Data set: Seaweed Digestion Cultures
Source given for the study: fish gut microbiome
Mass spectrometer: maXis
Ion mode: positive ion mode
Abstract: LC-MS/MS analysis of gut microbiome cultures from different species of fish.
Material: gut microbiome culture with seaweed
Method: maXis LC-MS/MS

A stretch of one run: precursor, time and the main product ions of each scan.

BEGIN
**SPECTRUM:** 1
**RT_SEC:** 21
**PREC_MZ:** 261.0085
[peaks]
113.0081 Th, 73 | 123.0032 Th, 23 | 125.0087 Th, 17 | 131.0179 Th, 100 | 132.0188 Th, 12
133.0155 Th, 20 | 141.0047 Th, 22 | 143.0185 Th, 13 | 149.0285 Th, 53 | 159.0127 Th, 25
167.0183 Th, 14 | 177.0228 Th, 23 | 195.0131 Th, 37 | 197.0121 Th, 12 | 213.0235 Th, 72
214.0263 Th, 13 | 215.0228 Th, 15 | 223.0080 Th, 14 | 231.0347 Th, 48 | 233.0299 Th, 12
241.0191 Th, 28 | 259.0280 Th, 25
END

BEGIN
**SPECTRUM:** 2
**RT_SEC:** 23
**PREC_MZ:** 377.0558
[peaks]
131.0183 Th, 8 | 141.0030 Th, 10 | 142.9349 Th, 5 | 159.0130 Th, 19 | 177.0235 Th, 16
195.0126 Th, 11 | 195.0312 Th, 7 | 197.0278 Th, 6 | 213.0244 Th, 15 | 223.0069 Th, 17
224.0092 Th, 6 | 231.0346 Th, 15 | 233.0485 Th, 6 | 241.0181 Th, 70 | 242.0204 Th, 10
243.0152 Th, 10 | 259.0287 Th, 100 | 260.0310 Th, 22 | 261.0291 Th, 13 | 277.0385 Th, 45
278.0412 Th, 5 | 279.0347 Th, 6
END

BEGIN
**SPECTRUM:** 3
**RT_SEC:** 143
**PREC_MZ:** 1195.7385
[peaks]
85.0274 Th, 13 | 127.0379 Th, 17 | 145.0490 Th, 33 | 163.0596 Th, 65 | 289.0883 Th, 8
325.1133 Th, 100 | 326.1150 Th, 23 | 487.1652 Th, 19 | 488.1712 Th, 6 | 649.2365 Th, 6
END

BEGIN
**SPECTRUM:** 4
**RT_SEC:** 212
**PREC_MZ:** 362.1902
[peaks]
89.0596 Th, 17 | 123.0881 Th, 15 | 141.0922 Th, 18 | 251.0805 Th, 19 | 362.1895 Th, 100
END

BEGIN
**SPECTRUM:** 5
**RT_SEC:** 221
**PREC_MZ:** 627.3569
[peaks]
262.8414 Th, 3 | 456.9930 Th, 3 | 542.0023 Th, 3 | 624.0322 Th, 38 | 625.0485 Th, 10
627.3542 Th, 100
END

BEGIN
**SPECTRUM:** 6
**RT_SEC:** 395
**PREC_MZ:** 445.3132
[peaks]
80.9473 Th, 6 | 82.9454 Th, 4 | 99.0413 Th, 4 | 123.0406 Th, 3 | 445.3119 Th, 100
END

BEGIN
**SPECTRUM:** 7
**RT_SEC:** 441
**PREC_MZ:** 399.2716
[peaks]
137.0573 Th, 4 | 149.1329 Th, 4 | 164.9178 Th, 5 | 399.2692 Th, 100
END

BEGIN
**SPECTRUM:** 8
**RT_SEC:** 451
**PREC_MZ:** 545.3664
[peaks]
80.9477 Th, 7 | 97.0624 Th, 7 | 181.0819 Th, 5 | 191.0259 Th, 5 | 196.8635 Th, 8
197.0818 Th, 8 | 198.8616 Th, 6 | 249.1095 Th, 5 | 254.8235 Th, 8 | 277.1120 Th, 5
293.1318 Th, 5 | 545.3651 Th, 100
END

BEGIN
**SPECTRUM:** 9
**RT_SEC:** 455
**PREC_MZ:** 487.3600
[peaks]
80.9481 Th, 2 | 82.9432 Th, 1 | 123.0409 Th, 1 | 123.0770 Th, 1 | 128.9518 Th, 1
137.0563 Th, 1 | 138.9048 Th, 1 | 181.0824 Th, 1 | 196.8633 Th, 3 | 198.8622 Th, 1
263.0468 Th, 9 | 264.0481 Th, 1 | 319.1077 Th, 12 | 320.1187 Th, 2 | 375.1722 Th, 14
376.1747 Th, 5 | 431.2276 Th, 2 | 487.3599 Th, 100
END

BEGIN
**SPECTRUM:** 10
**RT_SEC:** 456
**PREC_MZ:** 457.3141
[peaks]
123.0411 Th, 12 | 193.0825 Th, 4 | 195.0903 Th, 3 | 196.8641 Th, 3 | 237.1039 Th, 6
256.8172 Th, 4 | 457.3135 Th, 100
END

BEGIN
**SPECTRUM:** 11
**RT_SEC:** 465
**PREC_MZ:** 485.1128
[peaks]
80.9499 Th, 7 | 137.0549 Th, 7 | 138.9028 Th, 5 | 164.0820 Th, 5 | 181.0867 Th, 5
196.8621 Th, 9 | 235.1314 Th, 6 | 256.8229 Th, 6 | 485.1105 Th, 100
END

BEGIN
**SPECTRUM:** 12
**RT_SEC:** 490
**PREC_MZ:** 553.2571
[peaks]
123.0415 Th, 5 | 137.0552 Th, 3 | 179.0652 Th, 5 | 196.8649 Th, 3 | 197.0777 Th, 4
237.1107 Th, 5 | 251.1221 Th, 6 | 256.8194 Th, 4 | 258.8145 Th, 4 | 269.1017 Th, 5
277.1386 Th, 3 | 309.1682 Th, 3 | 419.1853 Th, 7 | 550.2926 Th, 4 | 550.6313 Th, 6
551.2482 Th, 3 | 553.2555 Th, 100
END
